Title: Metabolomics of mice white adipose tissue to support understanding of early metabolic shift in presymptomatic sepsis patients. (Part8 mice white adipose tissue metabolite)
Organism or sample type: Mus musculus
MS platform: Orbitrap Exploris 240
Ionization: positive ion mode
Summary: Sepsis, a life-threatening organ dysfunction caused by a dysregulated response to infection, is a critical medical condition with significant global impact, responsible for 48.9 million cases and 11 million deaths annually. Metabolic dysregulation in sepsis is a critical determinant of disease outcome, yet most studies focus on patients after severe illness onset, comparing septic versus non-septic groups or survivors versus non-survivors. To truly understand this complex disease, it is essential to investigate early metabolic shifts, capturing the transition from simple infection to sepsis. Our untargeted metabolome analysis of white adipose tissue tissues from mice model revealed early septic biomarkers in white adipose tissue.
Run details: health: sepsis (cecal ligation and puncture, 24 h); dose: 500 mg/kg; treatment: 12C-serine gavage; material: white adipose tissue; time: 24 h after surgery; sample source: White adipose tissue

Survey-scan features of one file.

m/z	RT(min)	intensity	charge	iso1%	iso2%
450.825	7.17	8.4e4	-	-	-
283.263	7.17	8.2e4	-	-	-
599.380	7.18	6.1e5	2	51	-
116.986	7.18	1.4e5	-	-	-
197.117	7.18	1.3e5	-	-	-
109.065	7.18	9.8e4	-	-	-
253.142	7.18	8.5e4	-	-	-
444.808	7.18	6.2e4	-	-	-
621.393	7.19	4.6e5	2	46	-
99.080	7.19	1.2e5	-	-	-
185.165	7.19	1.1e5	-	-	-
120.102	7.19	8.9e4	-	-	-
228.149	7.21	3.3e5	-	-	-
322.915	7.21	1.2e5	-	-	-
236.072	7.21	8.9e4	-	-	-
255.122	7.21	8.0e4	-	-	-
190.077	7.21	6.9e4	-	-	-
96.044	7.21	6.2e4	-	-	-
643.406	7.22	3.5e5	2	73	-
117.091	7.22	3.1e5	-	-	-
434.275	7.22	2.7e5	-	-	-
207.159	7.22	2.6e5	-	-	-
207.099	7.22	1.5e5	-	-	-
87.080	7.22	1.5e5	-	-	-
756.828	7.22	1.4e5	-	-	-
245.100	7.22	1.4e5	-	-	-
175.133	7.22	1.3e5	-	-	-
139.112	7.22	1.2e5	-	-	-
756.228	7.22	9.3e4	-	-	-
233.175	7.22	9.1e4	-	-	-
287.222	7.22	8.8e4	-	-	-
86.096	7.22	8.5e4	-	-	-
203.080	7.22	8.0e4	-	-	-
290.160	7.22	6.8e4	-	-	-
152.107	7.22	6.6e4	-	-	-
131.070	7.22	6.6e4	-	-	-
378.813	7.22	5.5e4	-	-	-
233.115	7.23	3.7e5	-	-	-
665.419	7.23	3.0e5	-	-	-
145.101	7.23	2.3e5	-	-	-
449.624	7.23	1.6e5	-	-	-
72.081	7.23	1.3e5	-	-	-
180.102	7.23	1.1e5	-	-	-
226.951	7.23	1.0e5	-	-	-
239.126	7.23	8.9e4	-	-	-
88.112	7.23	8.7e4	-	-	-
205.086	7.23	8.5e4	-	-	-
159.982	7.23	8.2e4	-	-	-
72.044	7.23	8.0e4	-	-	-
295.152	7.23	8.0e4	-	-	-
288.922	7.23	7.2e4	-	-	-
135.102	7.23	6.3e4	-	-	-
89.964	7.23	6.1e4	-	-	-
132.102	7.23	5.4e4	-	-	-
121.050	7.24	5.0e5	-	-	-
101.060	7.24	3.4e5	-	-	-
687.433	7.24	2.8e5	-	-	-
235.154	7.24	1.8e5	-	-	-
131.107	7.24	1.7e5	-	-	-
257.137	7.24	1.0e5	-	-	-
331.248	7.24	8.0e4	-	-	-
163.112	7.24	7.9e4	-	-	-
283.153	7.24	6.2e4	-	-	-
127.015	7.25	5.3e5	-	-	-
225.149	7.25	1.0e5	-	-	-
207.138	7.25	6.8e4	-	-	-
791.669	7.26	2.7e5	-	-	-
791.419	7.26	2.4e5	2	118	-
181.122	7.26	1.5e5	-	-	-
284.295	7.26	8.6e4	-	-	-
179.961	7.27	5.5e5	-	-	-
181.071	7.27	4.9e5	-	-	-
163.061	7.27	4.2e5	-	-	-
189.037	7.27	3.4e5	-	-	-
142.123	7.27	2.4e5	-	-	-
193.122	7.27	1.8e5	-	-	-
264.873	7.27	1.7e5	-	-	-
205.988	7.27	9.6e4	-	-	-
127.112	7.27	9.5e4	-	-	-
189.112	7.28	6.3e5	-	-	-
151.112	7.28	6.2e5	-	-	-
171.102	7.28	5.3e5	-	-	-
223.130	7.28	4.8e5	-	-	-
133.101	7.28	4.3e5	-	-	-
202.144	7.28	3.8e5	-	-	-
217.143	7.28	3.2e5	-	-	-
93.070	7.28	2.8e5	-	-	-
123.117	7.29	3.4e5	-	-	-
793.027	7.29	2.6e5	-	-	-
200.107	7.29	1.8e5	-	-	-
83.086	7.33	4.4e5	-	-	-
173.117	7.33	4.1e5	-	-	-
154.123	7.33	3.8e5	-	-	-
186.149	7.37	5.6e5	-	-	-
240.157	7.38	2.8e5	-	-	-
201.149	7.39	6.1e5	-	-	-
165.127	7.39	5.0e5	-	-	-
341.243	7.39	4.5e5	-	-	-
85.065	7.39	4.5e5	-	-	-
215.164	7.39	2.9e5	-	-	-
808.026	7.39	2.2e5	-	-	-
81.070	7.39	1.9e5	-	-	-
119.085	7.41	5.2e5	-	-	-
113.096	7.41	4.9e5	-	-	-
334.178	7.41	4.7e5	-	-	-
187.133	7.42	3.5e5	-	-	-
352.160	7.42	1.9e5	-	-	-
273.133	7.44	5.7e5	-	-	-
796.487	7.44	3.7e5	-	-	-
842.448	7.44	3.4e5	-	-	-
219.138	7.45	3.2e5	-	-	-
155.143	7.48	4.1e5	-	-	-
331.209	7.48	2.4e5	-	-	-
771.639	7.49	6.2e5	-	-	-
642.364	7.49	6.1e5	-	-	-
643.032	7.49	5.8e5	-	-	-
775.634	7.49	3.0e5	-	-	-
195.101	7.51	2.8e5	-	-	-
179.107	7.51	1.6e5	-	-	-
237.148	7.51	1.3e5	-	-	-
293.196	7.53	4.7e5	-	-	-
754.261	7.53	2.3e5	-	-	-
100.076	7.53	2.3e5	-	-	-
215.128	7.53	1.7e5	-	-	-
304.175	7.54	2.0e5	-	-	-
88.021	7.55	4.0e5	-	-	-
211.133	7.55	2.1e5	-	-	-
163.060	7.55	1.6e5	-	-	-
223.169	7.55	1.5e5	-	-	-
249.112	7.56	3.5e5	-	-	-
596.364	7.57	4.2e5	-	-	-
109.065	7.58	5.8e5	-	-	-
392.233	7.58	3.9e5	-	-	-
196.170	7.58	1.6e5	-	-	-
684.416	7.59	4.4e5	-	-	-
179.143	7.59	3.0e5	-	-	-
215.164	7.59	2.8e5	-	-	-
247.130	7.61	4.6e5	-	-	-
728.443	7.61	3.7e5	-	-	-
395.252	7.61	3.3e5	-	-	-
750.045	7.61	2.2e5	-	-	-
417.264	7.62	5.0e5	-	-	-
238.178	7.62	4.6e5	-	-	-
118.979	7.62	1.9e5	-	-	-
101.096	7.62	1.6e5	-	-	-
439.278	7.63	5.8e5	-	-	-
99.044	7.63	4.1e5	-	-	-
225.110	7.63	3.7e5	-	-	-
217.143	7.63	3.1e5	-	-	-
213.149	7.63	2.9e5	-	-	-
253.142	7.63	1.6e5	-	-	-
97.065	7.63	1.4e5	-	-	-
139.112	7.64	1.9e5	-	-	-
549.343	7.65	6.0e5	-	-	-
179.107	7.65	1.4e5	-	-	-
245.115	7.66	4.8e5	-	-	-
571.356	7.66	4.2e5	-	-	-
593.370	7.66	3.5e5	-	-	-
311.183	7.66	2.2e5	-	-	-
141.102	7.66	1.5e5	-	-	-
229.143	7.66	1.5e5	-	-	-
251.200	7.66	1.5e5	-	-	-
337.116	7.67	6.2e5	-	-	-
187.133	7.67	4.9e5	-	-	-
209.115	7.67	3.8e5	-	-	-
137.096	7.67	3.5e5	-	-	-
240.196	7.67	2.5e5	-	-	-
271.190	7.67	2.5e5	-	-	-
173.117	7.67	2.0e5	-	-	-
251.186	7.67	1.6e5	-	-	-
226.951	7.67	1.6e5	-	-	-
237.148	7.67	1.6e5	-	-	-
201.149	7.68	3.6e5	-	-	-
256.191	7.68	2.5e5	-	-	-
536.406	7.68	2.0e5	-	-	-
231.159	7.68	1.7e5	-	-	-
261.110	7.69	3.1e5	-	-	-
239.128	7.69	3.0e5	-	-	-
389.251	7.69	2.1e5	-	-	-
153.127	7.69	2.0e5	-	-	-
117.091	7.69	1.8e5	-	-	-
185.154	7.69	1.7e5	-	-	-
365.303	7.69	1.6e5	-	-	-
174.128	7.69	1.5e5	-	-	-
436.254	7.70	2.1e5	-	-	-
194.116	7.70	2.0e5	-	-	-
264.873	7.72	2.3e5	-	-	-
353.266	7.72	2.1e5	-	-	-
200.165	7.73	5.2e5	-	-	-
267.195	7.73	4.9e5	-	-	-
221.117	7.73	4.9e5	-	-	-
273.110	7.73	4.5e5	-	-	-
259.190	7.73	2.7e5	-	-	-
227.164	7.73	2.0e5	-	-	-
281.173	7.73	1.9e5	-	-	-
372.244	7.73	1.7e5	-	-	-
192.138	7.74	5.6e5	-	-	-
781.865	7.74	3.2e5	-	-	-
781.968	7.74	3.1e5	-	-	-
780.353	7.75	3.9e5	-	-	-
